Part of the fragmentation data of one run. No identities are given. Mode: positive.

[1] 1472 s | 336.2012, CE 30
57.0710 / 31%
78.9851 / 29%
89.0601 / 30%
90.9771 / 57%
95.0863 / 35%
97.9810 / 29%
101.0605 / 86%
109.1016 / 51%
111.1178 / 70%
113.0606 / 39%
115.0758 / 28%
123.0810 / 63%
129.1276 / 39%
134.8452 / 29%
169.0863 / 40%
234.9255 / 39%
234.9514 / 100%
245.2306 / 36%
251.9161 / 39%
252.9235 / 66%
294.9705 / 94%

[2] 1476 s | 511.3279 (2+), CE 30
78.5243 / 14%
85.1014 / 14%
87.0449 / 14%
89.0605 / 100%
91.5952 / 43%
111.0811 / 17%
111.1068 / 15%
133.0869 / 93%
149.9747 / 14%
177.1133 / 32%
222.7019 / 15%
562.6603 / 19%

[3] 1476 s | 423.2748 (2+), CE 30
59.3681 / 10%
73.0291 / 18%
80.0551 / 14%
89.0605 / 100%
91.5896 / 24%
91.5956 / 30%
92.1162 / 12%
96.4553 / 13%
97.0650 / 15%
100.9688 / 11%
101.0606 / 16%
102.0687 / 11%
109.1019 / 11%
120.4961 / 13%
133.0859 / 70%
149.0239 / 26%
177.1128 / 38%
206.7916 / 12%
251.0472 / 26%
350.2655 / 13%
392.3928 / 15%

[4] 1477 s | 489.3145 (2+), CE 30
73.0292 / 5%
79.3389 / 5%
80.0552 / 10%
86.6017 / 5%
87.0449 / 13%
89.0606 / 100%
91.5909 / 18%
95.0854 / 5%
102.0684 / 13%
111.0444 / 5%
123.0809 / 7%
133.0863 / 67%
139.0760 / 7%
155.0995 / 12%
177.1120 / 36%
189.6424 / 5%
283.1765 / 7%
361.1933 / 56%
367.1006 / 6%
417.2551 / 52%
473.3181 / 24%
722.9435 / 6%
803.7170 / 6%

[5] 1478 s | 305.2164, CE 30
69.0707 / 30%
70.0741 / 3%
71.0500 / 2%
111.1174 / 100%
112.1208 / 21%
199.1697 / 6%
200.1730 / 2%

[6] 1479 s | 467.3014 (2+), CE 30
69.0705 / 3%
73.0292 / 10%
80.0551 / 9%
87.0447 / 13%
89.0606 / 100%
91.5946 / 5%
102.0681 / 10%
116.4327 / 3%
123.9779 / 4%
124.0811 / 11%
131.0714 / 7%
133.0864 / 79%
138.2861 / 4%
146.0937 / 5%
155.0994 / 7%
162.7399 / 4%
164.1044 / 4%
175.0974 / 8%
177.1126 / 29%
179.8315 / 4%
194.4008 / 4%
199.1248 / 5%
221.1381 / 7%
226.0870 / 3%
255.4153 / 3%
272.9493 / 3%
280.1898 / 3%
283.1752 / 7%
425.5647 / 4%
760.1182 / 5%

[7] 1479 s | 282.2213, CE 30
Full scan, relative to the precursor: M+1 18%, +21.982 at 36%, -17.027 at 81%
57.0703 / 4%
66.0924 / 4%
69.0705 / 6%
80.9175 / 5%
81.0706 / 8%
119.0804 / 5%
121.1022 / 5%
151.0291 / 7%
174.9767 / 6%
175.1182 / 6%
217.0232 / 6%
282.2215 / 100%

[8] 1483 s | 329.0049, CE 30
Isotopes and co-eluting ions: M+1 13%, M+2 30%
98.9847 / 100%
116.9951 / 2%
123.0809 / 2%
159.0423 / 5%
174.9927 / 9%
176.9896 / 4%
184.9694 / 10%

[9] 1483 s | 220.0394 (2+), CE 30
51.7675 / 36%
52.5670 / 35%
53.5833 / 33%
57.0709 / 48%
59.0500 / 58%
87.0447 / 63%
87.0818 / 43%
89.0606 / 73%
90.9772 / 64%
91.5919 / 100%
97.0651 / 44%
99.0809 / 38%
101.0601 / 51%
105.0039 / 54%
115.0760 / 39%
118.9435 / 43%
125.0613 / 41%
135.9459 / 95%
136.9534 / 50%
141.9592 / 50%
147.0512 / 46%
153.9559 / 57%
155.9346 / 44%
160.9890 / 53%
177.9570 / 76%
179.0002 / 92%
179.0141 / 51%
181.1823 / 42%
181.2538 / 44%
205.1590 / 78%
342.8940 / 47%

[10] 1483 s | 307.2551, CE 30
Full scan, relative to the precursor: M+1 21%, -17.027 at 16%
55.0550 / 2%
69.0708 / 42%
70.0741 / 21%
71.0499 / 3%
111.1174 / 100%
112.1207 / 79%
113.1241 / 31%
199.1694 / 3%
200.1739 / 4%
201.1750 / 6%
224.9290 / 4%
266.9745 / 3%

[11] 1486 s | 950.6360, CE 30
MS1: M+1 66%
69.9759 / 20%
76.8875 / 22%
83.0497 / 24%
85.0294 / 70%
219.1748 / 56%
221.1180 / 100%
229.8786 / 25%
302.8860 / 25%
415.1747 / 40%
449.1664 / 23%
543.2947 / 72%
599.3636 / 51%
691.3535 / 38%
748.9891 / 27%
868.2986 / 27%
882.8418 / 28%

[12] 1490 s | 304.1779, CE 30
69.0707 / 26%
71.0499 / 2%
111.1174 / 100%
112.1207 / 8%
199.1697 / 7%

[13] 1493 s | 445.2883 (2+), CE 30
68.0048 / 4%
69.0706 / 6%
73.0290 / 6%
80.0551 / 11%
87.0446 / 15%
89.0606 / 100%
91.0577 / 6%
91.5915 / 10%
99.8585 / 5%
102.0682 / 17%
109.1019 / 5%
111.1179 / 6%
113.0599 / 5%
123.0803 / 6%
124.0810 / 8%
133.0863 / 86%
134.0891 / 5%
137.0968 / 5%
155.0991 / 11%
162.4098 / 5%
167.0559 / 9%
177.1129 / 26%
199.1249 / 8%
221.1389 / 8%
250.8441 / 5%
359.0287 / 9%

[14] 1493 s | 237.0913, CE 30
57.0708 / 3%
59.0499 / 6%
72.9375 / 5%
78.9978 / 5%
81.0707 / 3%
87.0445 / 4%
88.9694 / 3%
89.0604 / 4%
90.9482 / 3%
97.0082 / 26%
106.9926 / 38%
111.0240 / 6%
111.9848 / 15%
113.9641 / 4%
125.0030 / 100%
129.9951 / 5%
130.9796 / 10%
131.0859 / 6%
134.9871 / 28%
146.9752 / 5%
148.9904 / 8%
149.0235 / 29%
150.0273 / 4%
152.9978 / 87%
156.0114 / 8%
159.0658 / 4%
161.1331 / 4%
167.0493 / 10%
174.0218 / 9%
175.1484 / 3%
177.0342 / 8%
177.0552 / 3%
179.1432 / 11%
195.0450 / 7%
201.1642 / 7%
219.1757 / 4%

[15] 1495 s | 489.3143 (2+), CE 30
70.9474 / 4%
73.0288 / 8%
80.0551 / 9%
80.3735 / 5%
87.0447 / 14%
89.0606 / 100%
91.5943 / 9%
102.0680 / 9%
113.0600 / 5%
124.0812 / 11%
131.0704 / 8%
133.0863 / 81%
146.0941 / 9%
177.1125 / 21%
199.1255 / 9%
221.1387 / 8%
280.6252 / 5%
329.1768 / 6%
360.3752 / 6%
538.1865 / 6%
814.2099 / 6%
857.9332 / 6%

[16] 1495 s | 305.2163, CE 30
69.0707 / 29%
70.0741 / 3%
71.0499 / 2%
111.1174 / 100%
112.1207 / 19%
199.1695 / 7%
200.1730 / 2%

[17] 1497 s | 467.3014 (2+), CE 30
67.1037 / 4%
73.0293 / 7%
80.0554 / 9%
80.1791 / 4%
84.5801 / 4%
87.0448 / 16%
89.0606 / 100%
89.3674 / 3%
91.5936 / 8%
102.0681 / 6%
103.9777 / 3%
104.1300 / 4%
107.0712 / 4%
111.0734 / 4%
113.0605 / 6%
115.0756 / 4%
124.0811 / 13%
131.0708 / 6%
133.0863 / 73%
134.0890 / 4%
146.0944 / 4%
155.0998 / 7%
177.1127 / 32%
199.1257 / 11%
221.1389 / 7%
243.9497 / 4%

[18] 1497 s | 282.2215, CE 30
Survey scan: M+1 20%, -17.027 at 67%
111.0811 / 5%
140.8455 / 7%
144.9587 / 6%
150.0269 / 7%
150.9817 / 5%
152.9216 / 6%
169.8273 / 6%
177.0902 / 6%
186.2173 / 7%
225.0430 / 11%
239.0954 / 8%
252.2319 / 7%
282.2220 / 100%

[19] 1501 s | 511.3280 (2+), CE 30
73.0290 / 14%
81.2936 / 13%
89.0606 / 100%
91.5949 / 29%
109.1019 / 16%
133.0865 / 88%
137.6267 / 16%
177.1127 / 33%
185.7700 / 13%
503.1897 / 16%
549.6871 / 17%
585.7560 / 15%
603.0723 / 15%
616.0245 / 18%
652.9680 / 15%

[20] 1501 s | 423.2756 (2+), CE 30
61.9537 / 11%
75.4769 / 13%
80.0556 / 19%
81.3430 / 13%
81.3571 / 13%
89.0605 / 100%
91.3971 / 13%
91.5942 / 48%
105.9568 / 14%
119.6032 / 12%
133.0861 / 87%
135.9169 / 15%
149.0231 / 40%
162.3100 / 14%
162.3233 / 14%
177.1122 / 34%
206.9353 / 14%
226.9605 / 14%
251.0457 / 17%
270.8130 / 15%
288.6914 / 19%
290.9261 / 15%
304.2628 / 19%
320.5481 / 16%
336.8700 / 15%
407.5208 / 15%

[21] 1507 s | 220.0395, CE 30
57.0708 / 37%
59.0499 / 46%
87.0448 / 65%
89.0605 / 62%
97.0086 / 40%
97.0652 / 40%
113.9255 / 29%
115.0761 / 28%
116.9522 / 36%
118.9430 / 36%
123.0808 / 34%
125.0028 / 35%
136.9538 / 92%
143.0713 / 31%
153.9565 / 100%
155.0332 / 43%
177.9560 / 47%
185.0805 / 31%
205.1589 / 81%
217.9664 / 30%

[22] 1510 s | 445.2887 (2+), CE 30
78.8682 / 6%
80.0553 / 8%
80.4332 / 4%
87.0448 / 8%
89.0605 / 100%
91.5911 / 8%
102.0681 / 14%
109.1018 / 5%
111.1172 / 13%
124.0809 / 11%
133.0862 / 79%
139.1123 / 7%
164.1046 / 6%
177.1129 / 27%
199.1250 / 9%
203.1273 / 10%
221.1393 / 7%
321.6791 / 5%
359.0287 / 11%
371.2895 / 5%
520.2741 / 5%
567.9061 / 5%
653.9562 / 5%
870.2950 / 6%

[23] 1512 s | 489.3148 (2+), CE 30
69.1711 / 5%
69.8169 / 5%
71.3265 / 7%
73.0290 / 12%
75.5718 / 5%
80.0553 / 11%
86.7390 / 6%
87.0445 / 19%
89.0605 / 100%
90.0632 / 5%
91.5915 / 10%
102.0679 / 9%
128.2548 / 6%
133.0862 / 79%
149.1174 / 7%
177.1130 / 31%
199.1255 / 12%
252.0288 / 6%
265.1624 / 6%
276.5208 / 6%
302.8714 / 6%
318.4407 / 6%
356.1194 / 7%
463.5102 / 6%
590.9539 / 6%
854.2023 / 8%

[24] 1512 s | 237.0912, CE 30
59.0500 / 5%
70.9584 / 4%
78.9978 / 4%
87.0450 / 5%
90.9484 / 4%
95.0862 / 3%
97.0083 / 26%
99.0444 / 4%
106.9926 / 34%
107.0863 / 4%
111.0240 / 6%
111.9849 / 11%
113.9641 / 8%
125.0031 / 100%
129.9955 / 4%
130.9793 / 11%
131.0856 / 6%
134.9871 / 26%
139.0548 / 3%
145.1020 / 3%
146.9744 / 6%
148.9900 / 11%
149.0237 / 28%
152.9978 / 80%
156.0108 / 6%
159.0657 / 4%
159.1174 / 5%
161.1336 / 6%
167.0499 / 10%
174.0220 / 10%
177.0340 / 6%
179.1433 / 16%
180.1457 / 4%
195.0448 / 6%
201.1638 / 6%
219.1749 / 5%

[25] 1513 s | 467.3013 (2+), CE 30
73.0292 / 13%
73.0654 / 5%
80.0552 / 18%
85.7083 / 3%
87.0447 / 15%
89.0606 / 100%
91.5908 / 5%
91.5954 / 5%
99.9455 / 5%
102.0681 / 17%
107.0715 / 5%
109.2642 / 4%
124.0812 / 14%
131.0706 / 8%
131.5647 / 4%
133.0863 / 87%
134.0901 / 9%
146.0934 / 5%
155.0992 / 11%
164.1048 / 6%
177.1120 / 27%
184.6326 / 4%
221.1399 / 10%
283.1771 / 8%
429.6515 / 5%
873.4958 / 5%
896.1229 / 5%

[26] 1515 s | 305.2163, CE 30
69.0707 / 29%
70.0741 / 4%
71.0499 / 3%
111.1174 / 100%
112.1207 / 18%
199.1696 / 7%
200.1732 / 2%

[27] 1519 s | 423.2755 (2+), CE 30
60.4452 / 10%
72.1351 / 10%
74.7280 / 12%
89.0604 / 100%
91.5906 / 31%
91.5964 / 24%
97.0651 / 11%
99.0445 / 16%
102.0681 / 14%
110.7090 / 12%
127.1124 / 27%
133.0864 / 81%
145.1635 / 13%
149.0238 / 17%
177.1127 / 24%
190.8790 / 12%
232.3788 / 12%
251.0455 / 22%
372.9166 / 15%
490.1964 / 14%
565.0027 / 15%

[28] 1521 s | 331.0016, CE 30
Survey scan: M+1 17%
68.8827 / 4%
98.9848 / 100%
99.0450 / 6%
109.1021 / 6%
159.0427 / 5%
169.0863 / 10%
176.9896 / 10%
205.9184 / 9%
223.0650 / 8%
248.9021 / 15%
266.9120 / 8%

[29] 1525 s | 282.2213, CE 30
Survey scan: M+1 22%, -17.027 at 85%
69.0707 / 5%
110.0793 / 5%
123.0802 / 6%
152.2000 / 5%
174.9745 / 7%
217.0230 / 6%
219.1730 / 5%
223.0646 / 8%
225.0435 / 14%
239.0960 / 6%
253.0303 / 6%
267.7898 / 5%
282.2220 / 100%

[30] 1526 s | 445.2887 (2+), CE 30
62.0333 / 4%
63.6199 / 4%
64.1195 / 4%
73.0291 / 8%
79.0188 / 5%
80.0554 / 19%
87.0450 / 8%
89.0605 / 100%
90.0641 / 5%
91.5896 / 8%
91.5954 / 15%
97.0655 / 11%
102.0683 / 10%
109.1018 / 8%
111.1171 / 8%
124.0813 / 5%
133.0862 / 79%
155.0992 / 10%
155.6014 / 6%
177.1126 / 23%
203.1281 / 8%
248.0364 / 5%
255.8033 / 5%
356.9926 / 6%
542.4248 / 7%
568.0103 / 6%
606.7829 / 6%
717.9984 / 6%

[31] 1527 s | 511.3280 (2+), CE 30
71.3560 / 14%
72.9849 / 13%
77.0899 / 14%
85.2809 / 14%
88.5111 / 13%
89.0605 / 100%
89.8907 / 13%
91.5909 / 25%
91.5954 / 18%
102.0677 / 19%
113.0113 / 17%
121.9812 / 13%
126.9181 / 13%
133.0863 / 90%
177.1115 / 38%
215.7981 / 17%

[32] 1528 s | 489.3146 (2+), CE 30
73.0292 / 5%
73.0660 / 5%
73.5198 / 5%
80.0554 / 14%
87.0448 / 16%
89.0606 / 100%
90.0639 / 5%
91.5928 / 12%
99.1521 / 6%
102.0679 / 9%
115.3691 / 5%
124.0807 / 8%
131.0708 / 7%
133.0865 / 78%
134.9091 / 5%
155.0995 / 7%
177.1126 / 37%
179.7821 / 5%
198.6006 / 6%
455.1926 / 6%
975.7695 / 8%

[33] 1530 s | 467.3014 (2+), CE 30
67.0601 / 3%
69.0708 / 3%
73.0291 / 10%
73.0656 / 3%
80.0552 / 9%
87.0446 / 11%
89.0606 / 100%
91.5915 / 7%
91.5970 / 3%
97.0651 / 4%
102.0681 / 12%
107.0706 / 7%
116.0799 / 3%
117.0908 / 3%
124.0809 / 11%
127.9858 / 4%
129.5157 / 3%
133.0862 / 79%
140.1901 / 3%
146.0932 / 4%
155.0993 / 6%
177.1127 / 33%
199.1263 / 5%
210.6801 / 4%
215.0607 / 3%
215.5547 / 4%
221.1387 / 6%
391.8050 / 4%
493.8651 / 4%
699.6404 / 4%

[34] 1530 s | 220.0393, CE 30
57.0706 / 28%
87.0447 / 42%
89.0604 / 45%
95.0866 / 35%
101.0602 / 59%
107.0857 / 31%
113.0982 / 33%
123.0808 / 36%
135.9453 / 54%
136.9534 / 94%
147.0505 / 51%
147.1168 / 33%
153.9562 / 98%
159.9698 / 41%
161.0953 / 44%
161.1330 / 40%
163.1128 / 44%
175.1479 / 39%
177.9566 / 56%
205.1596 / 100%

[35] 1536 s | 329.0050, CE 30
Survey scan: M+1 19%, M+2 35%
98.9849 / 100%
121.1016 / 2%
159.0425 / 4%
160.9174 / 2%
174.9928 / 13%
176.9895 / 3%
184.9699 / 14%
312.3257 / 4%

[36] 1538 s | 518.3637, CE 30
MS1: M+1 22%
55.9353 / 28%
99.0450 / 26%
119.9364 / 27%
130.1701 / 29%
152.8852 / 24%
153.0923 / 27%
155.1689 / 29%
210.1852 / 55%
223.0486 / 33%
357.2087 / 100%

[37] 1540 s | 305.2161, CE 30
69.0707 / 28%
70.0740 / 3%
71.0499 / 2%
111.1174 / 100%
112.1208 / 20%
199.1696 / 7%
200.1731 / 2%

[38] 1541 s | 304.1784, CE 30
69.0707 / 26%
71.0499 / 2%
111.1174 / 100%
112.1207 / 9%
199.1696 / 7%

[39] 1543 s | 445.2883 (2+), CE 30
62.6316 / 5%
62.8853 / 5%
69.0709 / 6%
73.0291 / 6%
73.0662 / 5%
80.0556 / 12%
87.0448 / 8%
89.0606 / 93%
91.5939 / 23%
95.2474 / 4%
97.0653 / 7%
98.5978 / 6%
102.0681 / 18%
105.4244 / 5%
106.7141 / 6%
109.1021 / 6%
113.0604 / 7%
115.0759 / 5%
124.0808 / 12%
133.0863 / 100%
134.0900 / 6%
154.4940 / 6%
154.5553 / 5%
155.0988 / 6%
157.5122 / 5%
177.1124 / 28%
188.5057 / 5%
189.8328 / 5%
203.1289 / 9%
265.1659 / 5%
269.3803 / 5%
300.3044 / 5%
359.0293 / 9%

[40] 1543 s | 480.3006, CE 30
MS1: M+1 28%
61.0690 / 7%
97.0654 / 12%
131.9749 / 12%
160.1992 / 8%
337.1810 / 10%
339.1983 / 30%
357.2092 / 100%
358.2123 / 26%
375.2177 / 66%
375.3582 / 11%
376.2214 / 13%
399.2523 / 16%

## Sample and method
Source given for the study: Reticulitermes speratus
Mass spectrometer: Q Exactive
Sample: tissue: King food; isolate: KF_MT552; organism: Reticulitermes speratus
